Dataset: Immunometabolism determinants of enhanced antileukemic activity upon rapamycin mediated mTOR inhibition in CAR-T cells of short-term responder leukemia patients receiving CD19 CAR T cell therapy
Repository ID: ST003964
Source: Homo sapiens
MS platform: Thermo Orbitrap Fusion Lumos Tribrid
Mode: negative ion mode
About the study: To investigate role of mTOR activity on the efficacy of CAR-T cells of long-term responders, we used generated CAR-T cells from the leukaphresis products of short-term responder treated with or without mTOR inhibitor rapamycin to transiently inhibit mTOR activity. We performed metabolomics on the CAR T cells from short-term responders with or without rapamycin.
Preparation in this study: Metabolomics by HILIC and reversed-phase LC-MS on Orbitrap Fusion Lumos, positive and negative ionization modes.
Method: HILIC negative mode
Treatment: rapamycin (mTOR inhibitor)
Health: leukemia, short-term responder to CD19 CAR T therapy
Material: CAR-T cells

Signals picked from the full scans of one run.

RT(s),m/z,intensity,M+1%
199,200.862,1.5e5,-
199,138.875,4.9e4,-
200,265.750,4.7e4,-
200,202.958,4.6e4,-
200,133.014,4.0e4,-
200,85.030,4.3e5,-
200,287.979,2.5e5,-
202,114.920,5.3e4,-
202,288.029,4.4e4,-
203,208.984,4.6e4,-
203,270.216,4.0e4,-
204,342.091,1.6e5,-
204,114.028,1.0e5,-
204,116.925,8.5e4,-
204,137.036,6.6e4,-
206,114.920,5.7e4,-
207,202.958,4.5e4,-
207,112.981,8.5e4,-
207,449.150,5.5e4,-
208,151.040,1.0e5,-
209,288.010,9.1e4,-
210,257.103,4.2e4,-
210,255.047,6.5e4,-
211,346.000,8.7e4,-
211,158.947,8.0e4,-
211,112.993,4.0e4,-
211,164.037,6.7e4,-
212,228.028,1.1e5,-
212,789.509,5.1e4,-
212,246.984,4.2e4,-
212,114.921,6.4e4,-
212,172.088,4.4e4,-
213,212.835,5.7e4,-
213,791.524,5.5e4,-
214,122.033,3.9e5,-
214,116.934,1.6e5,-
214,264.951,4.0e4,-
214,136.048,6.8e4,-
215,99.045,1.4e5,-
216,230.025,4.5e4,-
216,132.868,4.3e5,-
216,131.071,1.5e5,-
216,225.796,9.6e4,-
216,158.947,8.0e4,-
218,114.921,5.4e4,-
218,137.028,7.4e4,-
218,328.168,4.9e4,-
219,136.863,1.3e5,-
219,278.185,4.5e4,-
219,121.029,4.8e5,-
219,134.865,2.8e5,-
220,116.010,1.1e5,-
220,255.088,4.3e4,-
221,114.920,5.5e4,-
222,121.029,5.0e5,-
222,123.902,4.8e5,-
222,223.798,1.6e5,-
222,97.004,4.6e4,-
222,201.906,4.4e4,-
222,325.166,4.3e4,-
222,153.982,4.1e4,-
222,263.969,4.4e4,-
224,140.010,1.2e5,-
224,245.845,4.9e4,-
224,114.920,5.6e4,-
225,121.029,5.0e5,-
225,182.013,5.7e4,-
225,405.268,4.9e4,-
225,247.050,5.4e4,-
225,210.884,4.1e4,-
226,357.102,6.5e4,-
227,287.979,2.5e5,-
227,150.028,7.0e4,-
227,247.843,6.5e4,-
227,261.942,4.3e4,-
227,198.114,4.0e4,-
228,116.934,1.6e5,-
228,127.897,7.6e4,-
228,114.921,5.9e4,-
228,214.833,5.2e4,-
228,447.135,4.1e5,21
228,166.048,5.8e4,-
229,163.059,1.1e5,-
229,93.062,1.2e5,-
229,164.035,7.1e4,-
229,223.999,5.4e4,-
229,745.531,4.8e4,-
229,202.958,4.3e4,-
230,246.047,4.5e5,-
230,351.076,1.8e5,-
230,221.801,1.2e5,-
230,767.525,6.7e4,-
230,114.920,4.8e4,-
230,287.223,4.1e4,-
230,334.005,1.2e5,-
231,137.095,3.5e5,-
231,302.078,4.7e4,-
232,249.021,1.7e5,-
232,116.934,1.6e5,-
232,222.002,1.4e5,-
